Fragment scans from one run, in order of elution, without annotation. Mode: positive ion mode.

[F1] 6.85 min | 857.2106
peak_list = [(115.966, 7), (171.120, 6), (223.067, 7), (224.066, 8), (287.010, 8), (288.008, 5), (355.066, 11), (356.068, 18), (357.067, 18), (358.091, 6), (359.058, 15), (362.026, 6), (373.091, 5), (374.102, 4), (375.083, 8), (418.040, 8), (433.071, 5), (433.095, 6), (445.120, 8), (446.119, 9), (521.138, 12), (674.948, 6), (707.993, 14), (819.068, 6), (840.229, 7), (841.118, 7), (855.209, 100), (857.211, 57)]

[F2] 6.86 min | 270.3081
peak_list = [(80.941, 100), (83.085, 85), (150.099, 59), (172.083, 89), (176.037, 54), (254.242, 67), (268.329, 35)]

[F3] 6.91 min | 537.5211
peak_list = [(92.122, 12), (120.086, 14), (126.873, 7), (135.087, 12), (172.859, 8), (227.016, 10), (235.102, 9), (236.282, 8), (281.296, 70), (282.281, 100), (283.283, 29), (284.307, 7), (287.861, 5), (299.273, 12), (299.306, 29), (300.306, 11), (311.294, 15), (312.304, 7), (340.885, 8), (345.312, 6), (349.207, 9), (363.787, 13), (378.185, 7), (401.134, 11), (409.802, 6), (458.134, 6), (465.799, 9), (473.420, 5), (489.406, 6), (489.815, 13), (502.469, 6), (519.530, 7), (534.344, 7), (535.317, 6)]

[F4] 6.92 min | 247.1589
peak_list = [(124.086, 100), (125.082, 23), (177.074, 4), (194.868, 4), (206.143, 14), (240.868, 5)]

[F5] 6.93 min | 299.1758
peak_list = [(133.091, 84), (180.915, 42), (212.241, 55), (253.149, 50), (255.136, 100), (270.219, 79), (274.996, 76)]

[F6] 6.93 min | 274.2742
peak_list = [(254.244, 5), (256.269, 6), (274.277, 100)]

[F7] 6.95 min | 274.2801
peak_list = [(179.217, 85), (213.115, 100), (218.981, 70), (232.095, 85), (256.257, 87), (257.265, 55), (269.880, 70)]

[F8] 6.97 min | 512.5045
peak_list = [(163.072, 6), (216.923, 5), (228.232, 6), (237.111, 7), (254.245, 6), (256.267, 14), (262.116, 7), (272.262, 8), (276.282, 5), (284.977, 5), (311.294, 6), (327.324, 7), (510.431, 4), (512.505, 100)]

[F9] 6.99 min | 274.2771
peak_list = [(192.938, 6), (256.266, 13), (257.272, 6), (274.275, 100)]

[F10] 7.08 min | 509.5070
peak_list = [(174.937, 5), (177.174, 6), (215.216, 8), (225.197, 3), (226.221, 13), (243.243, 10), (253.025, 4), (253.266, 13), (254.198, 4), (254.248, 57), (255.257, 12), (256.257, 10), (271.273, 17), (273.287, 5), (281.297, 30), (282.280, 59), (283.281, 20), (293.983, 5), (299.311, 54), (300.313, 6), (310.308, 15), (327.344, 9), (382.191, 6), (401.782, 4), (421.291, 3), (439.206, 4), (461.991, 6), (490.795, 4), (491.446, 8), (507.323, 12), (507.397, 9), (509.508, 100)]

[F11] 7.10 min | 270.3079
peak_list = [(165.089, 37), (215.143, 56), (254.252, 100)]

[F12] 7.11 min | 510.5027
peak_list = [(90.975, 11), (173.042, 12), (206.190, 8), (227.203, 6), (228.234, 11), (243.247, 19), (253.265, 21), (254.247, 100), (254.944, 5), (255.250, 9), (256.279, 15), (257.261, 7), (271.277, 65), (272.279, 19), (281.298, 11), (282.279, 50), (283.140, 9), (283.226, 12), (283.267, 14), (284.261, 10), (299.282, 6), (299.310, 38), (300.309, 40), (309.333, 8), (310.317, 17), (311.301, 9), (321.177, 7), (405.178, 8), (422.238, 11), (451.254, 11), (488.301, 7), (492.426, 5), (492.499, 14), (507.206, 10), (508.394, 9), (508.579, 11)]

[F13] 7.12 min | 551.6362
peak_list = [(149.019, 6), (261.021, 4), (283.256, 6), (285.298, 6), (298.276, 6), (298.350, 16), (393.225, 4), (480.433, 4), (510.507, 5), (547.919, 4), (548.472, 4), (548.532, 3), (548.605, 4), (549.471, 5), (549.622, 6), (551.630, 100)]

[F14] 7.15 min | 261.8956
peak_list = [(215.888, 52), (220.166, 55), (221.104, 50), (234.900, 85), (245.102, 92), (260.167, 100)]

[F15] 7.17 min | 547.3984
peak_list = [(239.916, 36), (298.343, 100), (305.148, 91), (412.250, 38), (463.263, 42), (483.982, 42), (491.003, 45), (505.355, 33), (510.379, 35), (528.455, 62), (531.528, 47), (544.362, 35), (545.137, 58), (545.257, 36), (545.432, 47), (547.404, 98)]

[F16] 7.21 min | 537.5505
peak_list = [(96.923, 6), (237.104, 9), (256.263, 12), (274.088, 8), (281.298, 26), (282.278, 100), (283.247, 9), (283.282, 20), (299.274, 13), (299.310, 51), (300.316, 8), (311.293, 7), (318.783, 11), (470.779, 7), (485.500, 12), (489.822, 11), (499.157, 6), (499.383, 5), (501.052, 12), (507.811, 6), (520.534, 12), (534.375, 15), (535.178, 12), (535.317, 9), (535.505, 8)]

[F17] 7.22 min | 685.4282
peak_list = [(161.894, 8), (320.190, 10), (352.874, 6), (430.083, 19), (635.440, 10), (646.962, 6), (663.657, 11), (665.469, 8), (681.012, 6), (683.576, 12), (685.434, 100)]

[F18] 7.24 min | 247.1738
peak_list = [(124.089, 100), (125.093, 15), (206.143, 4), (217.882, 9), (224.822, 4), (229.120, 5), (230.008, 8), (231.906, 4), (237.882, 4)]

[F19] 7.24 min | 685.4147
peak_list = [(288.097, 78), (314.907, 57), (327.080, 41), (335.212, 67), (496.335, 47), (571.483, 53), (602.179, 71), (609.388, 49), (619.967, 100), (647.012, 61), (683.324, 86), (683.396, 49), (683.453, 41), (683.490, 37)]

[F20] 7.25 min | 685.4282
peak_list = [(353.264, 8), (355.065, 7), (384.155, 9), (429.094, 13), (447.338, 13), (474.315, 7), (475.003, 5), (479.670, 7), (619.975, 7), (631.469, 9), (637.597, 5), (642.020, 10), (665.494, 8), (682.402, 6), (682.586, 7), (685.435, 100)]

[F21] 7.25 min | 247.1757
peak_list = [(124.057, 7), (124.088, 100), (124.111, 6), (125.092, 31), (148.090, 9), (148.974, 13), (165.119, 10), (231.023, 7)]

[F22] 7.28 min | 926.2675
peak_list = [(91.044, 7), (223.066, 19), (224.065, 10), (265.267, 10), (266.997, 14), (281.048, 27), (285.015, 11), (299.060, 19), (300.057, 12), (341.012, 8), (355.065, 63), (356.075, 42), (357.066, 32), (358.072, 15), (359.024, 17), (359.064, 12), (360.022, 10), (371.103, 100), (372.105, 48), (374.092, 10), (377.090, 8), (410.266, 8), (429.087, 43), (430.081, 17), (431.075, 10), (433.056, 10), (445.121, 36), (446.119, 9), (447.115, 20), (448.116, 12), (505.099, 16), (519.141, 10), (891.233, 8), (924.253, 16), (924.331, 8), (924.523, 8)]

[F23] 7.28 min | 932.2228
peak_list = [(137.061, 8), (281.051, 9), (283.039, 9), (361.026, 12), (372.113, 6), (374.092, 5), (430.079, 8), (431.092, 8), (433.084, 14), (446.141, 7), (463.797, 7), (601.025, 6), (627.706, 6), (682.710, 12), (761.424, 8), (846.445, 5), (847.929, 6), (853.152, 8), (895.205, 6), (924.308, 5), (929.220, 100), (930.223, 80), (932.215, 37)]

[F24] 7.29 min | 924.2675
peak_list = [(167.055, 12), (223.066, 10), (225.044, 6), (281.050, 12), (282.060, 9), (285.004, 6), (297.081, 8), (299.063, 24), (300.057, 5), (301.066, 6), (315.062, 6), (341.017, 10), (345.999, 6), (355.065, 52), (356.075, 23), (357.069, 26), (358.401, 6), (359.063, 6), (371.103, 100), (372.100, 37), (389.115, 7), (400.978, 8), (415.028, 6), (429.088, 37), (430.088, 11), (430.994, 6), (431.082, 16), (431.111, 10), (445.128, 26), (447.120, 14), (448.122, 7), (448.471, 7), (503.091, 6), (652.105, 6), (892.227, 7), (924.277, 9)]

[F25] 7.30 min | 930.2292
peak_list = [(226.044, 11), (239.123, 14), (283.048, 11), (284.036, 9), (285.994, 8), (299.078, 12), (300.059, 12), (341.020, 12), (343.007, 13), (344.016, 9), (355.070, 47), (356.071, 37), (357.060, 22), (359.024, 18), (359.066, 17), (371.107, 31), (373.100, 25), (374.102, 12), (415.027, 13), (417.036, 16), (429.091, 17), (431.086, 31), (432.091, 19), (434.088, 8), (445.125, 14), (446.118, 14), (447.118, 22), (448.132, 24), (449.116, 12), (503.101, 8), (521.133, 8), (765.822, 8), (927.212, 9), (928.163, 9), (928.591, 10), (930.220, 100)]

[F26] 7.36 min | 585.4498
peak_list = [(120.988, 9), (184.889, 7), (368.777, 9), (410.771, 11), (416.969, 5), (428.159, 7), (523.031, 7), (583.245, 7), (583.470, 15), (585.448, 100)]

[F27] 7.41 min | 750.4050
peak_list = [(153.072, 9), (158.966, 6), (182.962, 6), (216.932, 9), (219.099, 7), (229.032, 7), (267.176, 7), (272.061, 10), (297.070, 8), (299.010, 6), (321.092, 10), (353.165, 5), (360.269, 6), (410.864, 10), (426.815, 7), (471.164, 15), (473.156, 9), (491.424, 6), (521.222, 6), (527.002, 6), (529.194, 6), (557.192, 6), (580.330, 6), (618.891, 10), (631.445, 10), (677.263, 7), (693.310, 9), (693.359, 13), (694.367, 8), (695.371, 12), (696.374, 7), (706.971, 6), (709.378, 100), (710.376, 29), (711.387, 54), (712.394, 23)]

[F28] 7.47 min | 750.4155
peak_list = [(158.963, 11), (184.890, 7), (216.930, 5), (226.952, 6), (249.042, 7), (276.944, 6), (299.066, 7), (317.027, 6), (331.143, 5), (342.942, 7), (350.890, 7), (398.959, 7), (411.086, 7), (441.291, 6), (442.875, 6), (447.900, 6), (456.843, 6), (480.413, 6), (480.820, 6), (489.161, 6), (490.175, 7), (546.810, 9), (553.954, 8), (617.825, 5), (654.330, 6), (657.332, 6), (693.362, 30), (695.346, 8), (709.376, 100), (710.386, 44), (711.038, 6), (711.332, 8), (711.403, 15), (712.386, 19), (713.402, 6), (724.981, 9)]

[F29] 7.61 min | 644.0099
peak_list = [(293.335, 9), (306.831, 11), (336.753, 5), (347.757, 9), (416.767, 6), (454.691, 6), (454.758, 10), (525.710, 7), (526.052, 10), (555.623, 10), (558.817, 13), (572.759, 7), (577.677, 6), (581.579, 9), (627.049, 9), (644.018, 100)]

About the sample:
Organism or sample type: Homo sapiens
Acquired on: maXis
Study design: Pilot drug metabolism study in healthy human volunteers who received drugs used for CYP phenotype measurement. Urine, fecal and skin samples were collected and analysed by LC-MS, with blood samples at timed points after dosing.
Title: DrugMetabolism
